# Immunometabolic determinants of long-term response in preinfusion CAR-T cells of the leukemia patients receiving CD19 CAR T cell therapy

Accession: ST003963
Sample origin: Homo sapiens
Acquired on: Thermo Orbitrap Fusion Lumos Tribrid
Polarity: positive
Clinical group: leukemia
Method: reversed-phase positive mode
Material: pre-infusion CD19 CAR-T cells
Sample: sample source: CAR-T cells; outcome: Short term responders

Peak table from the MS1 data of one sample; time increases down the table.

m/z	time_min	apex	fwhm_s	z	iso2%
131.052	13.46	2.6e5	38	-	-
125.036	13.48	4.0e5	9	-	-
137.132	13.50	5.5e5	14	-	-
113.107	13.51	5.6e5	9	1	-
114.055	13.51	3.9e5	2	-	-
128.951	13.52	8.1e5	5	-	-
126.055	13.52	4.1e5	10	-	-
130.050	13.53	4.5e5	4	-	-
128.951	13.54	7.5e5	7	-	-
113.034	13.55	4.6e5	8	-	-
139.050	13.55	3.0e5	13	-	-
178.285	13.55	1.8e5	4	-	-
125.036	13.56	3.8e5	3	-	-
124.039	13.57	5.0e5	23	-	-
114.055	13.57	4.5e5	6	-	-
137.065	13.57	3.4e5	153	-	-
390.112	13.57	2.0e5	116	-	-
137.132	13.58	6.2e5	7	-	-
131.052	13.58	2.9e5	12	-	-
242.202	13.58	2.7e5	137	-	-
130.008	13.59	6.5e5	8	-	-
120.056	13.59	1.8e5	128	-	-
113.107	13.62	5.3e5	6	-	-
125.986	13.62	5.2e5	3	-	-
130.050	13.62	4.6e5	6	-	-
123.117	13.62	1.7e5	25	-	-
195.123	13.62	1.5e5	35	-	-
128.951	13.66	7.2e5	3	-	-
137.132	13.66	6.7e5	3	-	-
125.036	13.70	4.2e5	7	-	-
120.024	13.70	4.0e5	53	-	-
148.019	13.70	2.2e5	110	-	-
125.986	13.71	5.4e5	22	-	-
130.050	13.71	5.0e5	5	-	-
115.087	13.71	4.5e5	13	-	-
124.039	13.72	5.1e5	5	1	-
178.283	13.72	2.0e5	4	-	-
113.034	13.73	5.2e5	6	-	-
114.055	13.73	4.4e5	6	1	-
126.055	13.74	4.2e5	11	-	-
113.107	13.78	6.2e5	6	-	-
137.132	13.79	6.8e5	3	-	-
113.034	13.80	5.4e5	3	-	-
125.036	13.80	4.5e5	4	-	-
159.969	13.81	5.2e5	112	-	-
126.055	13.81	4.7e5	5	-	-
139.963	13.81	2.2e5	104	-	-
182.962	13.81	1.5e5	104	-	-
131.052	13.82	2.9e5	44	-	-
132.004	13.82	2.5e5	105	-	-
150.014	13.82	1.7e5	105	-	-
128.951	13.83	7.2e5	19	-	-
200.972	13.83	4.4e5	128	-	-
122.060	13.84	1.7e5	108	-	-
130.050	13.85	5.1e5	6	-	-
126.055	13.87	4.3e5	7	-	-
125.036	13.88	4.6e5	12	-	-
139.050	13.88	3.2e5	15	-	-
124.039	13.90	5.4e5	12	-	-
115.087	13.90	4.2e5	8	-	-
153.066	13.90	2.3e5	136	-	-
137.132	13.91	7.4e5	7	-	-
127.075	13.92	2.0e5	53	-	-
113.964	13.94	1.4e6	4	-	-
130.050	13.94	5.6e5	3	-	-
113.034	13.94	5.6e5	9	-	-
110.060	13.94	2.2e5	119	-	-
137.132	13.97	7.5e5	5	-	-
178.286	13.97	2.3e5	4	-	-
124.039	13.98	5.2e5	9	-	-
130.008	13.99	5.6e5	4	-	-
135.945	13.99	4.7e5	26	-	-
115.050	13.99	3.3e5	87	-	-
139.050	13.99	3.2e5	7	-	-
178.283	14.00	1.8e5	2	-	-
113.034	14.03	5.9e5	6	-	-
130.050	14.06	5.2e5	6	-	-
125.036	14.06	4.3e5	4	-	-
139.982	14.07	1.1e6	106	-	-
130.008	14.07	5.5e5	18	-	-
123.117	14.08	2.4e5	32	-	-
128.071	14.08	2.3e5	132	-	-
137.071	14.08	1.8e5	5	-	-
113.964	14.09	1.4e6	9	-	-
137.132	14.09	7.7e5	7	-	-
114.055	14.09	4.6e5	19	-	-
113.034	14.13	5.8e5	6	-	-
124.039	14.13	5.6e5	4	-	-
142.050	14.13	1.9e5	106	-	-
130.050	14.13	5.9e5	16	-	-
132.121	14.13	1.6e5	151	-	-
113.107	14.16	5.7e5	5	-	-
125.036	14.16	4.5e5	6	-	-
145.050	14.16	3.6e5	91	-	-
120.024	14.19	3.3e5	47	-	-
152.071	14.19	2.1e5	131	-	-
152.047	14.19	1.5e5	49	-	-
140.070	14.19	1.5e5	6	-	-
183.077	14.19	1.5e5	130	-	-
127.039	14.20	5.2e5	79	-	-
